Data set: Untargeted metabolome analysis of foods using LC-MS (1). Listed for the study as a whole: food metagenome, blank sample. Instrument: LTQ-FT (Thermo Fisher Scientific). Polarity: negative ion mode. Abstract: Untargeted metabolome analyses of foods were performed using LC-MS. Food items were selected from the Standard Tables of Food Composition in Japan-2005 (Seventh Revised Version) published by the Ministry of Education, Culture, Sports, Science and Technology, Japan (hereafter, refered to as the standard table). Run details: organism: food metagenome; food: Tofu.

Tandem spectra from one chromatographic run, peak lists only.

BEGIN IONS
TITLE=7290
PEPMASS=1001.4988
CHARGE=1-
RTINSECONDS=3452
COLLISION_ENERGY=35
928.715 999
944.412 571
925.480 546
942.636 400
966.361 373
318.196 265
822.651 237
532.304 227
982.797 217
971.595 167
670.511 152
END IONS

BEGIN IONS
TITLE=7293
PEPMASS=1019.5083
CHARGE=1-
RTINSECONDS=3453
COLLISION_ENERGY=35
999.668 999
894.638 794
925.598 698
621.287 424
864.213 354
970.488 269
END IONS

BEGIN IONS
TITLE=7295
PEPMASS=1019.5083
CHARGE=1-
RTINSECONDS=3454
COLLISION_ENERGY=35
738.460 999
988.310 730
976.997 682
940.813 669
674.422 608
345.181 379
621.562 263
882.840 242
384.394 204
957.476 199
END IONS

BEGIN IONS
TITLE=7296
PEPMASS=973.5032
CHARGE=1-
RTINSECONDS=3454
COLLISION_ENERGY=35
541.529 999
631.493 553
955.563 537
613.402 447
811.481 422
911.549 343
910.513 326
749.464 267
473.455 225
954.542 166
453.452 143
649.595 105
471.482 76
556.697 63
767.732 56
425.410 55
646.421 52
793.526 46
555.444 43
929.533 39
441.342 32
645.433 31
END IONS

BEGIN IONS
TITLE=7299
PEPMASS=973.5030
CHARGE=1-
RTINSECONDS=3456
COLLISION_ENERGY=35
541.465 999
955.614 500
910.576 435
811.556 409
613.373 403
631.467 368
911.587 290
749.519 261
473.470 177
471.358 159
954.572 157
649.515 89
928.581 78
646.355 74
767.575 71
453.375 62
793.602 46
441.470 45
584.615 40
555.443 38
409.481 31
END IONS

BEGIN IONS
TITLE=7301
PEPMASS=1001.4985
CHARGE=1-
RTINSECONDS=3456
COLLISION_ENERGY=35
971.562 999
841.751 837
983.257 794
621.651 710
915.301 699
917.763 648
930.239 577
941.614 514
768.886 511
895.676 477
859.788 438
843.965 437
739.377 417
765.726 390
719.682 313
985.454 313
927.485 295
503.410 257
END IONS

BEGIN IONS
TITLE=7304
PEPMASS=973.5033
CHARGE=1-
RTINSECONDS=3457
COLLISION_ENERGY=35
541.522 999
955.576 552
631.507 439
613.397 432
811.498 379
910.589 375
911.576 352
473.475 212
749.529 210
954.470 145
793.564 113
453.485 106
649.573 106
471.469 86
425.445 86
469.482 52
767.508 52
481.253 48
928.386 43
645.579 41
628.366 40
929.579 39
470.477 34
END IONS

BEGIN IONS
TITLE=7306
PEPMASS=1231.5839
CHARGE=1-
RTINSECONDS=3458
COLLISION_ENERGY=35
1189.566 999
967.485 366
1171.527 366
1025.574 292
1043.507 264
968.623 167
1212.439 146
1051.536 136
1188.938 115
907.484 113
881.668 101
1009.505 100
925.511 100
871.539 84
923.514 82
1061.560 76
904.689 71
942.687 71
1084.663 63
1085.631 59
969.625 51
880.581 51
1129.464 49
1213.451 47
719.363 46
877.546 43
1067.617 38
749.304 37
863.315 37
1069.624 35
734.521 35
889.448 34
879.769 32
587.496 31
605.457 31
END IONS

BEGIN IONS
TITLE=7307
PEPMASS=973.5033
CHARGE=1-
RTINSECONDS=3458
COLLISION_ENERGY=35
541.490 999
955.470 535
631.459 505
542.511 468
613.346 424
956.566 380
811.560 369
911.537 303
473.390 236
912.537 236
632.490 215
812.624 214
749.417 213
614.432 212
453.449 133
750.474 131
474.547 85
471.495 81
649.267 54
767.532 54
425.445 52
454.355 52
543.539 45
650.524 43
793.514 40
794.607 34
441.480 32
481.141 31
END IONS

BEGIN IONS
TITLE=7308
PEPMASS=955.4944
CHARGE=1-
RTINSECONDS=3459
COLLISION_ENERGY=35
937.487 999
893.562 747
539.479 583
629.404 493
471.458 411
747.493 360
809.512 317
611.332 264
451.489 143
765.479 140
791.515 71
585.636 47
423.476 43
567.536 43
464.973 37
925.433 34
421.309 32
630.069 32
439.491 32
647.351 32
END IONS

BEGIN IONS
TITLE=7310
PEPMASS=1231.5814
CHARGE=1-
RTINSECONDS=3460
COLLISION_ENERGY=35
1189.614 999
1171.502 380
1043.561 296
967.396 266
1025.543 224
1051.582 131
968.612 90
863.419 85
881.521 82
1009.551 82
1188.875 71
1085.366 55
1007.583 52
907.246 51
749.563 47
899.385 46
923.425 46
880.489 45
877.383 43
989.455 42
925.598 40
1212.544 39
1061.502 37
1129.620 35
969.584 34
871.378 32
END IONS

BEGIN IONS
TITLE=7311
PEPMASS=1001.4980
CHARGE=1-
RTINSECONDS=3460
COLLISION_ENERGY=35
857.297 999
985.702 679
929.664 418
983.651 380
871.077 367
751.300 345
749.178 287
555.370 234
712.472 219
706.991 218
859.853 188
916.776 149
969.464 119
908.782 113
841.541 113
957.310 103
397.468 102
939.579 101
989.004 90
600.253 83
795.401 77
883.612 63
960.625 37
END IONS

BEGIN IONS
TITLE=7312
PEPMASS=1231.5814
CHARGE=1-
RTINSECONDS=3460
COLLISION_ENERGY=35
1189.561 999
1190.639 489
967.425 295
1043.462 292
1171.474 257
1025.504 240
1172.585 236
1044.537 186
968.383 150
1026.482 143
881.477 112
1051.488 101
1009.555 87
925.520 84
1085.513 70
1052.435 66
1061.577 64
923.508 64
877.542 61
871.597 56
1007.580 55
863.378 52
882.558 46
827.352 45
926.499 44
899.523 43
907.666 41
1062.630 41
1147.725 41
1086.537 40
924.489 39
749.434 37
864.467 33
719.608 32
END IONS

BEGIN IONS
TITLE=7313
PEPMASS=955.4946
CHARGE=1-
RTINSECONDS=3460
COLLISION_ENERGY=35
937.542 999
629.378 570
747.425 472
539.454 417
893.438 386
471.504 241
611.325 213
809.477 209
765.472 110
451.519 79
791.692 68
585.395 44
567.626 37
465.367 37
647.573 35
469.297 35
627.417 30
END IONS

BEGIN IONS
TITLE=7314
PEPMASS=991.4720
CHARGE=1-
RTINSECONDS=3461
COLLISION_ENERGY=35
972.501 999
973.547 803
949.272 656
840.492 575
667.598 509
725.556 407
488.715 373
765.373 347
958.737 318
751.319 260
653.533 255
750.452 247
955.663 212
918.893 211
880.313 191
956.693 191
957.450 182
845.634 174
828.458 140
649.348 124
928.714 81
END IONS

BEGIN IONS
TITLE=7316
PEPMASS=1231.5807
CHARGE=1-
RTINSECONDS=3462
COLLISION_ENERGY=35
1189.617 999
1171.542 327
1043.573 287
967.457 224
1025.458 223
1009.461 121
1051.476 112
925.526 111
881.423 81
1061.489 50
1085.408 48
1007.459 47
923.517 39
1067.337 36
899.552 36
763.480 36
863.578 36
809.501 36
968.478 31
907.574 30
END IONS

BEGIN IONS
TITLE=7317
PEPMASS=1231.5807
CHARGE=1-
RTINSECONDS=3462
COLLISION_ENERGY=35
1189.557 999
1190.625 535
1171.557 371
967.460 267
1043.548 251
1025.518 239
1172.588 177
1026.614 139
1051.539 136
1044.669 115
1085.469 102
968.519 98
1009.516 75
881.489 70
925.630 60
1010.498 58
923.598 58
989.522 56
907.277 55
1061.633 50
877.534 48
1007.476 48
864.517 47
749.463 47
924.670 47
871.717 42
1052.592 42
845.353 37
763.415 36
1067.509 35
863.435 35
1008.662 34
882.589 32
926.611 32
1129.726 31
990.485 30
END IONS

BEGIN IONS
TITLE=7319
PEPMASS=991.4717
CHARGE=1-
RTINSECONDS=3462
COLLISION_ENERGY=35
631.139 999
880.214 959
630.476 949
948.569 809
972.563 716
949.650 543
602.625 536
973.522 417
724.564 374
629.668 373
739.671 227
END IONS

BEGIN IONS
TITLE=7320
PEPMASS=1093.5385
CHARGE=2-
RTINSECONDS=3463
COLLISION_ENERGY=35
955.880 999
932.869 983
1073.514 935
578.670 532
1895.322 502
1057.293 315
965.562 305
1970.487 284
1057.909 260
1075.368 248
997.500 190
999.469 183
1937.880 176
1976.595 128
1906.208 116
END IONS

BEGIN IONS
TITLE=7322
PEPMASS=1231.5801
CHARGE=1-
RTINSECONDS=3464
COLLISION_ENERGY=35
1189.551 999
1190.500 509
1171.504 336
967.457 258
1043.522 239
1025.519 168
1172.613 144
1044.674 143
1051.486 138
1026.443 112
1009.293 102
863.456 97
968.504 90
881.542 78
925.529 71
1086.548 66
877.391 59
1085.440 57
1061.626 50
749.538 49
1052.534 43
923.495 42
1147.580 39
882.545 39
924.441 38
871.538 38
1007.629 36
1010.607 36
907.300 33
989.478 33
END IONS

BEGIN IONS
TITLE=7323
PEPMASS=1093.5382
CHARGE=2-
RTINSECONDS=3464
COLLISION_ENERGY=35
1058.418 999
897.672 771
1057.553 521
1075.645 494
394.059 418
1822.591 293
1032.344 273
1076.713 245
1989.537 240
1289.713 214
1992.998 210
1432.450 183
1712.708 167
END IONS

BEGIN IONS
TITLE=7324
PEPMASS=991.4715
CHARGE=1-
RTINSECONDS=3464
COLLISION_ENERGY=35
955.563 999
948.184 67
725.827 39
END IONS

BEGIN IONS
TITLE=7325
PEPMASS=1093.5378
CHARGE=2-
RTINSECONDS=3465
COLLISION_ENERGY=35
1976.925 999
1829.148 58
END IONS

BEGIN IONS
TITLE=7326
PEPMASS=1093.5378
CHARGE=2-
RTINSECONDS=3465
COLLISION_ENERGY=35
1058.290 999
1923.961 365
1881.123 169
1994.923 150
1991.712 146
1985.213 145
864.755 140
966.509 130
1000.316 101
END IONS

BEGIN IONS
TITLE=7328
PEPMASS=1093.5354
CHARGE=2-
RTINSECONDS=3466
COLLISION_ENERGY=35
1986.255 999
1998.495 649
END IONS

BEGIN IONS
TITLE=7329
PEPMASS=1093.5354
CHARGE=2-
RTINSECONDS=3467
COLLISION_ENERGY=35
1997.407 999
1982.196 957
1986.533 915
1977.462 369
1973.346 270
1937.565 252
977.726 234
965.638 232
1945.745 231
871.861 170
1989.455 150
923.548 149
1934.972 136
1035.392 122
1658.421 119
1979.435 109
1994.217 90
END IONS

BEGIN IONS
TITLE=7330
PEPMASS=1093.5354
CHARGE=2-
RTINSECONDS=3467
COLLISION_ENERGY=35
1981.780 999
1942.759 240
1964.956 117
1050.161 113
924.257 87
1990.966 84
1976.124 76
1997.155 70
1984.898 40
END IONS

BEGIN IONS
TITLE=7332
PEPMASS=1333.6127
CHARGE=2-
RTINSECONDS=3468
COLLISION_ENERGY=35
1231.510 999
1435.476 856
1477.501 190
1189.614 143
1373.394 46
1393.597 44
END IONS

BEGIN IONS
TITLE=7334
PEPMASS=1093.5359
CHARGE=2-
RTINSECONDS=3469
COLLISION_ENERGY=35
1977.844 999
1958.667 947
1051.314 553
923.732 498
1047.702 342
1074.141 306
863.407 203
575.358 201
1967.207 193
827.421 157
799.070 145
1941.837 142
1995.636 131
1850.900 108
1921.236 107
END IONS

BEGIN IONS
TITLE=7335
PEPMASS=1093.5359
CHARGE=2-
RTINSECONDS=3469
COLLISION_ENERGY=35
587.832 999
1052.054 801
1972.670 772
1010.108 754
924.216 539
1034.291 409
1983.496 373
1970.696 323
1041.499 311
1864.824 283
1975.500 194
1945.419 129
1971.791 88
END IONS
